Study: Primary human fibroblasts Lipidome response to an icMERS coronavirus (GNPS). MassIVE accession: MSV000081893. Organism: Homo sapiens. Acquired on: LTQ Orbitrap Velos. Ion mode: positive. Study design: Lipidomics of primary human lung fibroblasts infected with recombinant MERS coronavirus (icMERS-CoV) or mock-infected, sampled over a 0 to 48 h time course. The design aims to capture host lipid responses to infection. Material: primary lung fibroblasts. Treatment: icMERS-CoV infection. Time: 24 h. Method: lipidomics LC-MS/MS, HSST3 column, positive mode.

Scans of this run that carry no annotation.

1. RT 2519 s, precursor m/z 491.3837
large (30-100%): m/z 473.480
medium (5-30%): m/z 403.345; 417.439; 431.483; 433.507; 434.462; 435.498; 455.509; 459.512; 461.397; 474.229
small (0-5%): m/z 137.136; 207.229; 305.319; 329.404; 341.193; 363.397; 374.213; 375.312; 391.341; 407.027; 415.496; 432.680; 443.457; 445.439; 463.532; 472.519; 483.070

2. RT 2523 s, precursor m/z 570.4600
large (30-100%): m/z 123.117; 368.353; 369.356; 370.359
medium (5-30%): m/z 102.092; 124.120; 311.295; 312.298; 313.301; 395.372; 570.463
small (0-5%): m/z 328.322; 329.325; 330.327; 396.375

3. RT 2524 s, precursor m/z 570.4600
large (30-100%): m/z 368.355; 369.369; 370.350
medium (5-30%): m/z 553.529
small (0-5%): m/z 311.331; 312.279; 328.397; 329.371; 371.174; 395.413; 451.504; 552.562

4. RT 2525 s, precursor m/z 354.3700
large (30-100%): m/z 296.299
medium (5-30%): m/z 295.297; 322.272; 336.344; 337.290
small (0-5%): m/z 267.086; 282.251; 294.339; 297.156; 309.379; 312.357

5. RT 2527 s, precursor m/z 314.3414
large (30-100%): m/z 68.962; 81.114; 97.009; 163.975; 170.173

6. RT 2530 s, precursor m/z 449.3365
large (30-100%): m/z 431.432
medium (5-30%): m/z 109.128; 123.089; 165.162; 389.304; 393.328; 432.411; 433.206
small (0-5%): m/z 127.120; 141.008; 153.156; 249.209; 289.302; 291.278; 293.348; 301.131; 361.403; 363.307; 375.275; 376.199; 385.450; 419.464; 440.721

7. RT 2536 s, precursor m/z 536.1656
large (30-100%): m/z 149.045; 281.051; 299.062; 415.037
medium (5-30%): m/z 167.056; 221.084; 223.064; 239.095; 341.018; 344.977; 359.029
small (0-5%): m/z 104.107; 147.066; 225.043; 326.965; 355.070; 503.108

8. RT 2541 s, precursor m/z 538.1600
large (30-100%): m/z 149.045; 281.051; 283.048; 299.062; 300.063; 301.059; 417.035
medium (5-30%): m/z 150.044; 151.042; 167.056; 169.052; 221.084; 223.067; 225.046; 239.095; 282.052; 328.964; 343.016; 344.976; 345.977; 346.974; 359.029; 360.029; 361.026; 415.037; 416.037
small (0-5%): m/z 104.107; 168.056; 184.073; 224.065; 227.039; 241.093; 341.018; 342.019; 357.071; 505.103

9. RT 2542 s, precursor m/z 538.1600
large (30-100%): m/z 505.184; 521.160
medium (5-30%): m/z 281.064; 283.075
small (0-5%): m/z 282.134; 519.719

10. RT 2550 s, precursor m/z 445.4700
large (30-100%): m/z 132.079; 314.349; 429.049
medium (5-30%): m/z 307.229; 427.410
small (0-5%): m/z 139.049; 141.098; 287.187; 289.165; 315.231; 328.402; 341.081; 387.297; 389.389; 430.069

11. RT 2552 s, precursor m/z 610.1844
large (30-100%): m/z 355.070
medium (5-30%): m/z 149.045; 221.084; 239.095; 255.232; 281.051; 285.010; 299.062; 400.985; 415.037; 418.996
small (0-5%): m/z 167.056; 225.043; 227.201; 266.999; 283.264; 344.976; 489.056

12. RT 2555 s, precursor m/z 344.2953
large (30-100%): m/z 327.244
medium (5-30%): m/z 239.178; 249.171; 255.302; 285.086; 315.318; 326.353

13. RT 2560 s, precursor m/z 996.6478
large (30-100%): m/z 953.292; 961.606; 978.690
medium (5-30%): m/z 317.291; 380.419; 407.257; 460.349; 486.167; 494.387; 553.194; 585.294; 603.431; 610.103; 695.413; 741.521; 752.053; 755.516; 794.849; 798.869; 830.078; 834.826; 838.814; 869.811; 877.624; 888.987; 892.641; 894.796; 896.314; 910.552; 911.676; 920.995; 935.638; 938.647; 950.494; 964.854; 980.609

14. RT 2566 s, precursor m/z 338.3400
large (30-100%): m/z 303.380; 321.372
medium (5-30%): m/z 240.274; 320.363
small (0-5%): m/z 123.142; 137.166; 139.141; 198.239; 209.207; 293.297; 302.308

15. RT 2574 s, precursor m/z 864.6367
large (30-100%): m/z 227.156; 255.202; 509.259; 847.703
medium (5-30%): m/z 463.246; 515.429; 805.610; 846.616
small (0-5%): m/z 228.045; 481.274; 487.474; 527.324; 559.356; 679.664; 736.493; 777.644; 787.633; 806.728; 830.726

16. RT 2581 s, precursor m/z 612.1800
large (30-100%): m/z 355.070; 356.070; 357.068
medium (5-30%): m/z 149.045; 167.056; 221.084; 222.084; 223.081; 239.095; 241.091; 281.051; 283.049; 285.010; 287.007; 299.062; 300.063; 301.059; 325.274; 402.982; 417.035; 420.992; 491.054
small (0-5%): m/z 151.042; 227.200; 240.096; 283.263; 286.010; 400.981; 415.036; 416.035

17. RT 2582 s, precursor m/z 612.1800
large (30-100%): m/z 355.067; 356.080; 357.063
medium (5-30%): m/z 283.155; 325.323; 326.378; 357.707; 579.242; 593.710; 594.546; 595.339
small (0-5%): m/z 221.077; 223.061; 227.187; 269.129; 281.114; 282.125; 371.150; 372.085; 373.129; 417.106; 553.474; 555.696

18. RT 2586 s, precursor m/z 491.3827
large (30-100%): m/z 473.431
medium (5-30%): m/z 123.081; 417.487; 431.396; 433.436; 445.414; 455.530; 463.394; 474.264; 483.162
small (0-5%): m/z 151.154; 235.169; 249.237; 271.189; 283.309; 299.265; 305.200; 309.192; 327.335; 337.417; 357.279; 361.245; 371.279; 377.327; 391.660; 399.451; 401.437; 403.154; 405.454; 406.263; 435.509; 446.306; 447.366; 449.701; 458.535; 459.517

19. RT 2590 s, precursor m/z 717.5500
large (30-100%): m/z 184.056; 699.631
medium (5-30%): m/z 700.610
small (0-5%): m/z 444.506; 659.650; 698.936

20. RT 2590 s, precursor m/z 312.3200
large (30-100%): m/z 97.101

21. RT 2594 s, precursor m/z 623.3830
large (30-100%): m/z 455.198; 511.261
medium (5-30%): m/z 399.136; 567.323

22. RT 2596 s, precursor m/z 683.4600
large (30-100%): m/z 314.359; 429.221; 552.754; 563.615; 623.458; 624.555; 625.566; 664.729; 665.593
medium (5-30%): m/z 297.288; 341.035; 413.286; 417.266; 465.349; 477.360; 479.384; 495.660; 533.397; 537.375; 551.414; 553.361; 558.462; 559.742; 567.420; 571.561; 585.586; 593.547; 595.467; 598.321; 609.435; 620.188; 627.442; 639.681; 647.465; 651.473; 666.539

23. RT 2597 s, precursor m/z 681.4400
large (30-100%): m/z 556.546; 557.593; 663.639; 664.620
medium (5-30%): m/z 184.128; 227.227; 283.334; 284.212; 301.299; 323.287; 363.200; 379.365; 436.405; 449.222; 519.620; 531.605; 547.141; 553.543; 569.911; 583.786; 587.513; 591.268; 593.275; 596.435; 597.304; 603.468; 606.435; 607.583; 621.430; 622.619; 623.710; 625.458; 627.033; 647.663; 662.719; 673.736

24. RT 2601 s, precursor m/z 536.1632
large (30-100%): m/z 149.045; 281.051; 299.062; 415.037
medium (5-30%): m/z 167.055; 221.084; 223.064; 239.095; 341.018; 344.977; 359.029
small (0-5%): m/z 147.066; 225.042; 326.966; 355.070; 503.108

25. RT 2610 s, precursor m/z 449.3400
large (30-100%): m/z 431.452
medium (5-30%): m/z 123.131; 165.201; 309.342; 391.428; 393.320; 403.487; 432.284; 433.188
small (0-5%): m/z 141.149; 142.177; 151.140; 153.201; 191.163; 193.212; 289.327; 290.277; 291.291; 307.331; 308.161; 319.344; 347.310; 361.417; 375.422; 405.499; 407.489; 417.401; 419.476; 421.506

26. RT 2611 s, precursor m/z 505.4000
large (30-100%): m/z 487.438
medium (5-30%): m/z 377.383; 393.322; 407.457; 417.249; 445.439; 447.350; 449.425; 469.532; 473.484; 488.390; 497.036
small (0-5%): m/z 193.195; 221.103; 281.145; 282.114; 283.169; 293.197; 319.207; 335.342; 351.373; 357.242; 365.314; 401.471; 411.486; 429.359; 431.473; 448.394; 451.336; 459.497; 461.396; 463.493; 489.239

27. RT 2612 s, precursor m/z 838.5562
large (30-100%): m/z 653.703
medium (5-30%): m/z 652.692; 740.776; 751.663; 778.707; 779.797; 780.654; 802.650; 820.595; 821.620
small (0-5%): m/z 184.152; 357.403; 437.262; 496.303; 508.412; 518.693; 572.567; 654.658; 656.496; 669.638; 688.493; 737.113; 744.794; 749.680; 750.521; 752.592; 753.915; 761.731; 765.297; 776.736; 791.739; 792.653; 794.515; 795.604; 803.933; 804.743

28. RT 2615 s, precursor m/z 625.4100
large (30-100%): m/z 517.392; 533.374; 569.408; 607.443
medium (5-30%): m/z 251.033; 341.164; 387.269; 411.448; 503.402; 515.388; 568.354
small (0-5%): m/z 201.050; 215.092; 393.328; 513.388; 608.379

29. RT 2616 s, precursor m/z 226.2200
large (30-100%): m/z 166.110; 167.181; 208.187
medium (5-30%): m/z 141.159; 150.140; 209.128
small (0-5%): m/z 123.134; 136.166; 138.080; 140.184; 142.061; 155.191; 164.163; 165.199; 169.128; 184.211; 191.186; 210.001

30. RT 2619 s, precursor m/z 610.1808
large (30-100%): m/z 355.070
medium (5-30%): m/z 149.045; 167.055; 221.084; 239.095; 281.051; 285.010; 299.062; 344.976; 400.985; 415.036; 418.995
small (0-5%): m/z 225.043; 266.999; 489.056

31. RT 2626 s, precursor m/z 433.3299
large (30-100%): m/z 141.108; 275.127; 289.114; 320.971; 415.473
medium (5-30%): m/z 99.102; 149.034; 293.269; 307.318; 322.068; 322.969; 416.449
small (0-5%): m/z 179.190; 211.000; 275.940; 290.079; 319.062; 323.882; 345.147; 349.271; 359.413; 397.471

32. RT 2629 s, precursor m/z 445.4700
large (30-100%): m/z 132.075; 314.327; 429.047
medium (5-30%): m/z 139.075; 189.074; 289.157; 307.132; 389.292; 427.325
small (0-5%): m/z 141.089; 207.086; 287.122; 315.098; 328.392; 341.064; 385.187; 387.389

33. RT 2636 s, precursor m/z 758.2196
large (30-100%): m/z 184.073; 299.062; 359.029
medium (5-30%): m/z 149.045; 167.056; 221.084; 225.043; 239.095; 281.051; 285.009; 341.018; 344.977; 355.070; 415.037; 429.089
small (0-5%): m/z 125.000; 207.998; 326.964; 475.006

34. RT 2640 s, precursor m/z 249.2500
large (30-100%): m/z 132.174
medium (5-30%): m/z 231.205
small (0-5%): m/z 176.206

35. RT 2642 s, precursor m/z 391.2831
large (30-100%): m/z 149.034; 279.147
medium (5-30%): m/z 71.077; 113.097; 167.034; 261.087; 373.414
small (0-5%): m/z 233.256; 251.107; 331.347

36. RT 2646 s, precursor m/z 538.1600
large (30-100%): m/z 149.045; 281.051; 283.048; 299.062; 300.062; 301.059; 346.974; 417.035
medium (5-30%): m/z 150.044; 151.042; 167.055; 169.052; 221.084; 223.065; 225.053; 239.094; 241.091; 282.052; 328.964; 343.017; 344.976; 345.976; 359.030; 360.027; 361.026; 415.036; 416.037
small (0-5%): m/z 95.086; 109.101; 147.066; 168.055; 222.085; 341.018; 342.018; 357.068; 505.106

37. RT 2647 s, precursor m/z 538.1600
large (30-100%): m/z 505.178; 521.189
medium (5-30%): m/z 281.093; 283.114; 519.675
small (0-5%): m/z 282.088

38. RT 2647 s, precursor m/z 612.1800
large (30-100%): m/z 355.070; 356.070; 357.068
medium (5-30%): m/z 149.045; 221.084; 222.085; 223.081; 239.095; 241.092; 281.052; 283.049; 285.010; 287.007; 299.061; 300.062; 301.059; 402.982; 417.034; 491.052
small (0-5%): m/z 151.041; 167.056; 240.096; 282.051; 286.010; 400.983; 401.986; 415.037; 416.038; 420.993

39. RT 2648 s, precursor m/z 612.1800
large (30-100%): m/z 355.094; 356.105; 357.086
medium (5-30%): m/z 281.111; 373.160; 579.149; 594.571; 595.438
small (0-5%): m/z 221.060; 223.128; 267.103; 283.069; 325.285; 327.365; 371.103; 417.059; 552.418; 593.627

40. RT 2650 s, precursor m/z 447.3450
large (30-100%): m/z 141.104; 289.097; 307.215
medium (5-30%): m/z 99.100; 167.014; 429.467; 431.183
small (0-5%): m/z 83.097; 148.953; 308.083; 316.354
